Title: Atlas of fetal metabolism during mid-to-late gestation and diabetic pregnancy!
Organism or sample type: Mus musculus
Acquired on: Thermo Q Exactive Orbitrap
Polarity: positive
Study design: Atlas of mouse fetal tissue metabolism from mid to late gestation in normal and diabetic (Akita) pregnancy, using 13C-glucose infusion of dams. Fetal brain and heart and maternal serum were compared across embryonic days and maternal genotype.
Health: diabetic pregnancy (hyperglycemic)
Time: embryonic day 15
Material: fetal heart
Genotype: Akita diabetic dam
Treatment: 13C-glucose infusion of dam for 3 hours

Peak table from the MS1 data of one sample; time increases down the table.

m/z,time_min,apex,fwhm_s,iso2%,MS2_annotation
504.3242,1.42,3.9e7,17,5,
654.3324,1.42,2.4e7,17,7,
637.3041,1.42,1.6e6,14,-,
904.5915,1.42,1.5e6,14,-,
72.7030,1.42,1.4e6,14,-,
836.5445,1.42,8.9e5,23,-,
801.5529,1.42,7.0e5,12,-,
389.2541,1.42,5.5e5,14,-,
672.3431,1.42,4.8e5,17,-,
72.8145,1.42,4.7e5,12,-,
702.2143,1.42,4.2e5,17,-,
502.3166,1.46,1.9e7,20,-,
918.5779,1.46,5.9e6,17,21,
638.3375,1.46,4.0e6,17,-,
485.2901,1.46,3.3e6,20,-,
832.5853,1.46,2.4e6,20,-,
282.1487,1.46,2.1e6,14,-,
830.5700,1.46,2.0e6,20,-,
902.5807,1.46,1.5e6,11,-,
724.5284,1.46,1.4e6,28,-,
487.2971,1.46,1.3e6,20,-,
764.5225,1.46,1.1e6,14,-,
748.5279,1.46,1.0e6,26,-,
384.7722,1.46,7.9e5,25,-,
750.5426,1.46,7.5e5,20,-,
376.3423,1.46,6.7e5,32,-,
441.7879,1.46,6.5e5,9,-,
854.5699,1.46,6.1e5,11,-,
740.5221,1.46,6.1e5,29,-,
680.4816,1.46,6.0e5,14,-,
628.1956,1.46,5.8e5,14,-,
804.5541,1.46,5.5e5,23,-,
419.3158,1.46,4.4e5,55,-,C26H43O4+
89.6182,1.46,4.1e5,28,-,
467.2792,1.46,3.0e5,14,-,
782.5696,1.51,1.5e7,25,-,
760.5852,1.51,1.2e7,31,15,PC 34:1; C42H82NO8P [M+H]+
806.5697,1.51,8.1e6,23,-,PC 38:6; C46H80NO8P [M+H]+
810.6007,1.51,6.9e6,25,18,PC 38:4; C46H84NO8P [M+H]+
784.5846,1.51,6.5e6,25,-,
808.5848,1.51,6.4e6,23,-,
768.5698,1.51,5.3e6,17,15,
786.6011,1.51,4.4e6,28,-,PC 36:2; C44H84NO8P [M+H]+
338.3418,1.51,2.7e6,25,-,
834.6007,1.51,2.7e6,20,-,
282.4010,1.51,2.7e6,23,-,
706.5388,1.51,2.5e6,31,-,
282.3265,1.51,2.4e6,14,-,
780.5545,1.51,1.8e6,23,-,
593.5992,1.51,1.4e6,28,-,
730.5388,1.51,1.3e6,23,-,
452.3217,1.51,1.2e6,23,-,
594.6020,1.51,9.1e5,19,-,
754.5379,1.51,7.5e5,17,-,
86.9515,1.51,7.5e5,23,-,
704.5221,1.51,7.0e5,22,-,
790.5374,1.51,6.4e5,14,-,
312.3259,1.51,5.6e5,34,-,
84.5087,1.51,5.4e5,14,-,
766.5363,1.51,4.7e5,17,-,
792.5893,1.51,4.3e5,20,-,
399.2507,1.51,3.7e5,19,-,
90.0660,1.51,3.4e5,11,-,
85.3959,1.51,3.3e5,14,-,
87.0630,1.51,3.2e5,17,-,
87.1755,1.51,3.0e5,23,-,
299.2487,1.51,2.9e5,37,-,
565.5654,1.55,7.8e7,31,6,
758.5697,1.55,1.3e7,25,-,PC 34:2; C42H80NO8P [M+H]+
734.5695,1.55,8.3e6,28,13,
282.2281,1.55,7.2e6,14,-,
282.2953,1.55,6.5e6,31,-,
732.5538,1.55,5.7e6,28,-,
591.5823,1.55,4.4e6,25,-,
282.1532,1.55,4.0e6,40,-,
563.5977,1.55,3.5e6,34,-,
282.4069,1.55,3.3e6,31,-,
563.4066,1.55,3.3e6,11,-,
619.6136,1.55,3.3e6,25,12,
310.3104,1.55,3.0e6,34,-,
756.5541,1.55,2.4e6,23,-,
282.2536,1.55,2.1e6,28,-,
245.2266,1.55,1.2e6,28,-,
198.1854,1.55,8.7e5,28,-,
568.5836,1.55,8.2e5,34,-,
84.2848,1.55,7.2e5,25,-,
327.3373,1.55,6.8e5,25,-,
170.1540,1.55,6.5e5,31,-,
271.2268,1.55,6.4e5,20,-,
83.0850,1.55,6.1e5,11,-,
141.1369,1.55,5.5e5,28,-,
720.5533,1.55,5.2e5,14,-,
488.3589,1.55,5.1e5,22,-,
746.6056,1.55,4.7e5,28,-,
468.1912,1.55,4.6e5,20,-,
336.3264,1.55,4.1e5,17,-,
240.2321,1.55,4.0e5,34,-,
81.6182,1.55,4.0e5,28,-,
341.2437,1.55,3.7e5,28,-,
450.3796,1.55,3.6e5,31,-,
